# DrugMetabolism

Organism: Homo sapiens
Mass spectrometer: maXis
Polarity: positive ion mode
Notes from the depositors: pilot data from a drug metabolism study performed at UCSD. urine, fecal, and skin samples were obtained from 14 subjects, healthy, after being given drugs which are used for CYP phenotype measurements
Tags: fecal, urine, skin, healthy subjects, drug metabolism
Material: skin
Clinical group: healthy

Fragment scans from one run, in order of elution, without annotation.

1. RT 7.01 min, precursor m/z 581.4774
50-100% | 581.4767
4-15% | 311.3071,383.1420,411.3588,412.3648,431.2077,558.0140,578.6603,579.4976,579.6611

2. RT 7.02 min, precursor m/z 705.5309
50-100% | 365.1358
15-50% | 117.0874,175.1306,233.1738,366.1342
4-15% | 115.1089,173.1518,231.1921,291.2155,309.2715

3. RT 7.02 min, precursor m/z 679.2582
50-100% | 337.1043,365.1360
15-50% | 366.1371
4-15% | 338.1080
0-4% | 99.0750,133.0831,283.2525,367.1186,606.3707,663.6411

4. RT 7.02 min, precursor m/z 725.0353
50-100% | 663.4553
15-50% | 115.0729,117.0866,551.3232,607.3971,608.3896,664.4618,685.4258,686.4431,725.0267

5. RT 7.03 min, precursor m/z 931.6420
50-100% | 931.6416
4-15% | 157.1029,244.1655,275.1648,331.2389,563.3752,737.5033,928.1446,929.1605,929.6771

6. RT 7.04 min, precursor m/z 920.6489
50-100% | 916.6137,917.1212
15-50% | 117.0876,157.1202,243.1568,244.1660,331.2303,447.2911,505.3434,917.6206

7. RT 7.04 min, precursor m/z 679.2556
50-100% | 365.1357
15-50% | 337.1053,338.1106,366.1383
4-15% | 367.1419
0-4% | 283.2648,338.7341,445.3279,608.3596,677.4675

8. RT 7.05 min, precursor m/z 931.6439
50-100% | 931.6440
4-15% | 99.0753,117.0875,157.1051,186.1238,505.3332,506.3343,928.1434,929.1716,929.6722

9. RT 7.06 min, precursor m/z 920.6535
50-100% | 916.6205,917.1177
15-50% | 117.0877,175.1323,186.1200,215.1453,244.1642,505.3336,917.6261,918.1179

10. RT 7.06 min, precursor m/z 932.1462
50-100% | 932.1448
15-50% | 930.6337
4-15% | 186.1195,563.3802,679.4641,795.5475,929.1703,929.6766,930.1699
0-4% | 737.5020

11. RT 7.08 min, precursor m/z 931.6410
50-100% | 931.6401
4-15% | 929.1558,929.6680
0-4% | 175.1282,273.1894,505.3416,795.5482,854.5888,928.1545,928.6678

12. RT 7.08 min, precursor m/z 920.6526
50-100% | 157.0995,186.1245,215.1436,389.2616,795.5457,911.6172,916.6191,917.1149,917.6238,918.1290

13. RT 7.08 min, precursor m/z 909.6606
50-100% | 99.0769,108.0840,117.0876,157.1183,175.1333,233.1729,262.1976,291.2175
15-50% | 115.0719,159.1346

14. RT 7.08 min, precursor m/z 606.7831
50-100% | 117.0880,175.1309
15-50% | 87.0388,99.0758,108.0803,115.0725,137.1026,233.1723,291.2149,365.1330

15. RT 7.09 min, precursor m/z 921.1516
50-100% | 117.0873,175.1305,215.1436,233.1750,244.1663,273.1855,302.2060,917.1146,917.6245
15-50% | 186.1219

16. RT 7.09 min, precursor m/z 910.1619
50-100% | 117.0877,175.1316,233.1749,291.2167
15-50% | 87.0381,101.0918,115.0714,166.1244,195.1459,204.1522

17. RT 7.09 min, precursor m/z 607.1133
50-100% | 108.0818,117.0867,233.1700
15-50% | 99.0745,101.0908,115.0686,118.0893,137.1062,175.1313,291.2179

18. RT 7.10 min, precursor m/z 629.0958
50-100% | 629.0912
4-15% | 137.1044,155.0780,175.1296,203.0916,291.1448,331.2111,439.2771,505.3361,561.3653

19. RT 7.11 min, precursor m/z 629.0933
50-100% | 629.0919
15-50% | 175.0906
4-15% | 87.0391,108.0821,117.0869,175.1349,203.0911,233.1745,329.1776,626.4899

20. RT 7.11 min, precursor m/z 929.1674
50-100% | 929.1690
15-50% | 101.0917,175.1306,186.1219,621.4168,679.4537,737.5153,795.5404,920.6637,926.6868

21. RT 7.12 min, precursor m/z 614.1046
50-100% | 108.0821,117.0878,137.1055,166.1227,175.1324,215.1431,283.2607
15-50% | 99.0756,273.1882,447.2883

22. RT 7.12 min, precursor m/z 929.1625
50-100% | 929.1683
15-50% | 186.1190,233.1728,244.1669,563.3839,621.4103,679.4617,737.4929,795.5354,921.1496

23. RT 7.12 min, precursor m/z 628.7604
50-100% | 628.7616
15-50% | 155.0775,233.1082
4-15% | 117.0888,213.7887,232.7995,233.1311,261.1328,389.2566,563.3803

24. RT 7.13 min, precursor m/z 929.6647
50-100% | 929.6683
15-50% | 117.0861,157.1199,447.2989,563.3763,679.4670,737.5013,738.5004,795.5435,911.6200

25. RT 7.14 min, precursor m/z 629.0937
50-100% | 629.0919
4-15% | 87.0379,108.0819,117.0871,137.1058,155.0789,175.1330,302.2054,365.1492,627.1028

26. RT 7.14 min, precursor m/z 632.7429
50-100% | 629.0936,629.4312
15-50% | 629.7675,630.0892,632.7377
4-15% | 117.0857,186.1230,232.1145,563.3807,621.4148

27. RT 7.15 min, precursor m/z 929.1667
50-100% | 929.1603
15-50% | 175.1311,186.1247,505.3354,563.3744,621.4141,679.4720,737.5027,795.5540,927.1827

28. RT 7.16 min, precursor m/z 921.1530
50-100% | 117.0876,175.1308,186.1210,215.1443,244.1657,273.1864,302.2072,331.2297
15-50% | 233.1740,621.4167

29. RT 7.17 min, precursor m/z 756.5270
50-100% | 756.5260
4-15% | 189.1563,248.1559,253.1641,267.1820,409.2658,536.9968,754.0568,754.1834,754.5617

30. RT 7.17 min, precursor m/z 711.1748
50-100% | 365.1352
15-50% | 117.0873,137.1042,157.1017,175.1215,186.1181,206.1376,233.1711,707.5770,708.5775

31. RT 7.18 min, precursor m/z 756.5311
50-100% | 756.5283
4-15% | 115.1050,117.0857,214.1548,438.2818,445.2252,496.3263,754.0509,754.5482,754.6166

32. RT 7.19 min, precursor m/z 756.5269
50-100% | 756.5255
4-15% | 115.1066,173.1495,185.1296,371.2546,754.0485,754.5513
0-4% | 411.3622,556.5394,753.5961

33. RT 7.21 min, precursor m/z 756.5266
50-100% | 756.5308
4-15% | 115.0713,243.1690,754.0511,754.5485
0-4% | 173.1481,179.1081,351.2184,371.2365,467.3076

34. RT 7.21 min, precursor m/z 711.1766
50-100% | 365.1356
15-50% | 101.0911,108.0822,117.0859,137.1038,175.1357,215.1462,233.1722,273.1827,447.2957

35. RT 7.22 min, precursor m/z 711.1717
50-100% | 108.0809,365.1362
15-50% | 117.0871,137.1044,157.1029,175.1333,215.1515,233.1717,366.1414,563.3801

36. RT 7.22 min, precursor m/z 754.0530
50-100% | 173.1509,186.1209,247.8248,301.2260,485.3589,751.5174,751.5665,754.0588
15-50% | 185.1391,231.1945

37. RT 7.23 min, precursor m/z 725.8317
50-100% | 725.8295
15-50% | 663.4556,664.4585
4-15% | 108.0796,117.0861,137.1034,186.1218,305.8660,607.3896,705.7295

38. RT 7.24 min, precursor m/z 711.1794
50-100% | 117.0877,365.1353
15-50% | 108.0819,137.0983,166.1253,175.1294,215.1466,233.1774,366.1386,709.5660

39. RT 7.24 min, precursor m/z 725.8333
50-100% | 725.8303
15-50% | 108.0833,175.1327,663.4523,724.1874
4-15% | 273.1869,409.2655,467.8127,621.4122,664.4658

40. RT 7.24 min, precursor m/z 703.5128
50-100% | 117.0879,175.1310,365.1357
15-50% | 108.0819,115.0745,118.0920,166.1251,233.1720,291.2201
4-15% | 157.1296

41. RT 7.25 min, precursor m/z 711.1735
50-100% | 117.0859,166.1256,365.1364
15-50% | 108.0817,115.0711,175.1290,215.1480,233.1768,366.1395,707.5801

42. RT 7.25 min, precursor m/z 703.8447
50-100% | 365.1364
15-50% | 87.0379,108.0808,117.0864,175.1317,233.1760,366.1397
4-15% | 99.0761,115.0701,166.1227

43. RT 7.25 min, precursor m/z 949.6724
50-100% | 945.6420,946.1349
15-50% | 117.0875,157.1233,215.1445,243.1579,273.2089,301.1993,679.4633,737.5088

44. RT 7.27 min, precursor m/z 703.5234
50-100% | 117.0862,365.1397
15-50% | 108.0815,115.0730,175.1336,204.1553,349.2604
4-15% | 87.0386,137.1003,233.1625

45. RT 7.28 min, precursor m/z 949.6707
50-100% | 244.1633,945.6360,946.1437
15-50% | 117.0865,175.1299,233.1721,302.2071,331.2266,563.3813,946.6528

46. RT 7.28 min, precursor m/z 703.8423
50-100% | 117.0881,175.1287,365.1346
15-50% | 99.0751,157.1217,166.1268,204.1535,233.1749,366.1382
4-15% | 108.0799

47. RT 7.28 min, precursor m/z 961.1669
50-100% | 959.6619,961.1711
15-50% | 958.1887,958.6887
4-15% | 215.1358,233.1758,247.0542,302.7108,563.3879,795.5353

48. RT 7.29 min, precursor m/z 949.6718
50-100% | 117.0868,233.1734,945.6378,946.1390
15-50% | 175.1289,244.1656,273.1860,302.2100,505.3374,947.1555

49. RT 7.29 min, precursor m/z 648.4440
50-100% | 337.1048
15-50% | 338.1063,648.4458
0-4% | 81.0251,117.0871,175.1363,194.7749,339.0953,563.3669,621.4360

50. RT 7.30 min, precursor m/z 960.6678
50-100% | 960.6623
4-15% | 115.0689,157.1177,447.2959,505.3378,621.4192,737.4930,853.5883,958.1875,958.6903

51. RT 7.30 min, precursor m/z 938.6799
50-100% | 175.1319,233.1693
15-50% | 99.0749,101.0899,108.0834,159.1331,204.1515,291.2173,320.2349,349.2550

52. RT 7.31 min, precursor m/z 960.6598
50-100% | 960.6625
15-50% | 958.1768
4-15% | 360.2513,958.6897
0-4% | 175.1298,331.2075,389.2554,911.6298,957.6323,957.6866

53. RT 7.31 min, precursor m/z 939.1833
50-100% | 117.0850,175.1314,233.1738
15-50% | 87.0397,108.0818,115.0710,137.1032,166.1296,291.2122,425.3070

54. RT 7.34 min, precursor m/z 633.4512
50-100% | 99.0763,108.0833,117.0868,137.1051
15-50% | 166.1271,175.1339,215.1486,233.1745,302.2145,389.2500

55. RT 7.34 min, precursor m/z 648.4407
50-100% | 337.1045
15-50% | 648.4402
4-15% | 175.1317,338.1051
0-4% | 205.1600,244.1621,247.0440,307.1954,429.2929,646.7988

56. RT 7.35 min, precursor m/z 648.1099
50-100% | 337.1057,648.1079
15-50% | 338.1096
4-15% | 117.0855,193.7723,438.2870
0-4% | 445.2551,496.8347,564.3831,621.4203

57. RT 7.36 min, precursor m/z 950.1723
50-100% | 117.0860,215.1431,244.1674,505.3309,621.4196,679.4642,680.4603,737.5048,795.5430,853.5850

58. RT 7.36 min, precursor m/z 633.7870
50-100% | 87.0389,108.0825,137.1030,166.1237,175.1302,215.1482,233.1729
15-50% | 81.0257,117.0854,447.2962

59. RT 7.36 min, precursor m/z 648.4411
50-100% | 337.1048,648.4402
4-15% | 338.1115
0-4% | 115.0709,117.0876,175.1311,247.8259,339.1106,505.3377,563.3821

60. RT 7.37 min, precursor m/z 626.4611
50-100% | 623.0317
15-50% | 117.0874,175.1311,624.0349
4-15% | 108.0806,137.1043,166.1243,233.1744,541.0036,622.0264

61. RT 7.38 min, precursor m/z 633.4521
50-100% | 108.0822,117.0872,166.1269,175.1306,195.1486,195.8026,233.1716,447.2933
15-50% | 101.0933,186.1230

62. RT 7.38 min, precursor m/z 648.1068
50-100% | 337.1046,648.1098
15-50% | 338.1087
4-15% | 108.0807,175.1304,247.8310
0-4% | 99.0766,117.0866,365.1410,506.3410

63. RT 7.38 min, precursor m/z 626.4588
50-100% | 623.0323
15-50% | 117.0876,137.1039,175.1324,624.0331
4-15% | 99.0750,108.0814,115.0708,157.1202,233.1748

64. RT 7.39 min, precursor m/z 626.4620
50-100% | 623.0308
15-50% | 108.0814,117.0871,137.1043,175.1312,624.0364
4-15% | 99.0757,166.1274,233.1745,541.0141

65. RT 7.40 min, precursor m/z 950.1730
50-100% | 215.1448,244.1637,302.2077,331.2295,447.2934,505.3356,563.3757,679.4598,737.4995,795.5446

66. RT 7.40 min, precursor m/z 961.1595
50-100% | 961.1678
4-15% | 958.1887,958.6904
0-4% | 157.1176,447.2946,737.5300,795.5432,911.6300,958.5742,959.1950

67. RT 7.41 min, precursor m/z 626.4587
50-100% | 623.0320
15-50% | 117.0871,175.1302,624.0342
4-15% | 108.0816,115.0721,137.1039,166.1228,233.1747,541.0107

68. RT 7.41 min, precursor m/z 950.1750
50-100% | 117.0877,244.1646,273.1878,302.2056,447.2943,505.3441,621.4208,679.4567,737.5020,795.5443

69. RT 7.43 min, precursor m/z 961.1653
50-100% | 961.1663
0-4% | 563.3726,737.5045,795.5346,958.0496,958.1758,958.6824,958.7372,959.1947,959.6650

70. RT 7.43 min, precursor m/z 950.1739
50-100% | 117.0878,175.1305,302.2076,447.2944,505.3385,621.4211,679.4619,737.5062,738.5087,795.5374

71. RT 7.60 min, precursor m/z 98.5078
50-100% | 86.9980,96.0060
4-15% | 77.9925,82.9927

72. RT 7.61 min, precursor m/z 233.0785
50-100% | 233.0787
15-50% | 105.0307,192.9772,215.0206
4-15% | 133.9604,169.9229,169.9562,206.0508,207.0481,209.0630

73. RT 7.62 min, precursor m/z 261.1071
50-100% | 97.0671,109.0991,138.9963,145.0149,146.9038,218.9989,219.9260,233.9212,248.9094,250.8990
